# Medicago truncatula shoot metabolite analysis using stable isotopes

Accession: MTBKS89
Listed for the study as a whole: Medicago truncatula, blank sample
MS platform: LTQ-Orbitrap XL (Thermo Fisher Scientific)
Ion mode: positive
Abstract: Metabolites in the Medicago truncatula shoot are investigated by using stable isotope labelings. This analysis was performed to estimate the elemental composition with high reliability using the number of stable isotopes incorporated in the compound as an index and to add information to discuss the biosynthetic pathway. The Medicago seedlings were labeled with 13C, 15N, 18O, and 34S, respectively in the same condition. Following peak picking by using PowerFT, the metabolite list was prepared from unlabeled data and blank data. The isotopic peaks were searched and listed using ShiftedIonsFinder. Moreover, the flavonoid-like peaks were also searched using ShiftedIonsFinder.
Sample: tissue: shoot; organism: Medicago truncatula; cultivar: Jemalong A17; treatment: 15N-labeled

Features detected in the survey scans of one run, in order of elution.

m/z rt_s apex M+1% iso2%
393.176 1387 2.2e7 19 2
410.203 1387 1.9e7 20 1
415.158 1387 7.9e6 18 1
438.234 1387 4.8e6 20 2
375.166 1387 1.9e6 18 1
216.065 1387 1.5e6 20 -
802.372 1387 1.4e6 39 9
785.345 1387 1.3e6 37 8
360.185 1388 1.5e6 18 4
471.187 1389 1.7e6 22 -
393.176 1400 2.4e7 20 2
410.203 1400 1.4e7 19 1
785.346 1400 1.8e6 41 8
802.372 1400 1.6e6 34 9
375.166 1400 1.3e6 19 4
807.328 1400 9.5e5 37 -
415.158 1401 6.4e6 20 2
438.234 1401 4.7e6 20 2
145.123 1401 1.9e6 9 -
216.065 1401 1.8e6 17 -
783.178 1410 3.6e6 40 10
503.119 1414 1.6e6 26 -
371.207 1416 1.7e6 21 -
307.144 1418 9.7e5 17 -
305.150 1418 8.9e5 17 11
695.293 1424 2.7e6 47 31
699.281 1424 1.3e6 41 9
367.165 1424 8.8e5 20 -
698.284 1424 8.7e5 - -
436.218 1428 2.5e6 - -
441.174 1428 1.8e6 19 -
419.192 1428 1.5e6 20 -
249.061 1428 1.1e6 9 -
415.161 1430 1.5e6 21 -
450.198 1430 1.2e6 19 -
554.188 1431 1.7e6 27 -
537.161 1431 1.2e6 28 3
291.098 1435 1.3e7 15 25
292.095 1435 3.0e6 14 17
313.080 1435 1.1e6 14 25
975.205 1437 2.4e6 45 15
945.195 1441 1.7e6 46 13
476.250 1458 6.0e6 23 2
481.205 1458 2.1e6 25 2
175.148 1458 1.5e6 15 -
193.159 1458 8.6e5 14 -
388.161 1459 1.9e6 20 -
289.165 1465 3.4e6 15 1
311.147 1465 1.2e6 15 -
306.192 1465 1.2e6 14 -
253.144 1465 1.0e6 14 -
793.315 1474 8.8e5 83 -
526.219 1480 2.4e6 - -
529.210 1480 1.7e6 30 -
1253.581 1480 1.5e6 66 24
528.213 1480 1.2e6 - -
527.216 1480 1.2e6 - -
1385.623 1482 3.2e6 74 28
712.289 1482 2.4e6 71 -
447.093 1482 1.3e6 22 -
488.271 1491 9.4e6 21 3
471.244 1491 2.5e6 21 -
493.226 1491 2.0e6 21 -
563.140 1496 1.0e6 27 4
1121.575 1499 1.7e6 58 22
719.279 1501 1.4e6 68 -
1399.604 1501 1.1e6 72 32
1267.561 1501 1.1e6 61 24
447.093 1501 9.1e5 25 -
457.207 1503 1.6e7 25 3
479.190 1503 1.8e6 26 3
439.197 1503 9.1e5 27 -
248.081 1503 8.6e5 21 -
1253.581 1507 2.8e6 64 23
1385.623 1511 2.2e6 72 27
712.289 1511 1.6e6 77 -
1121.539 1511 1.3e6 57 20
829.183 1516 2.8e6 42 10
1135.518 1518 2.6e6 57 19
1267.560 1518 1.9e6 62 24
653.258 1518 1.8e6 64 -
1284.587 1518 9.6e5 55 25
479.190 1523 9.9e5 25 -
1121.539 1525 1.3e6 56 22
1270.608 1525 9.5e5 60 23
1253.581 1527 4.9e6 73 26
646.268 1527 1.9e6 66 -
1237.551 1527 9.8e5 58 22
1105.508 1527 8.7e5 62 17
459.223 1529 3.7e6 24 2
1135.518 1531 3.0e6 56 18
1152.545 1531 1.0e6 67 23
799.173 1533 1.1e7 42 12
769.162 1533 3.7e6 40 10
502.287 1533 1.1e6 21 17
1223.571 1537 2.2e6 57 22
1091.528 1537 1.9e6 52 19
1240.598 1537 9.8e5 64 22
1121.539 1539 1.9e6 - -
631.297 1539 1.7e6 70 -
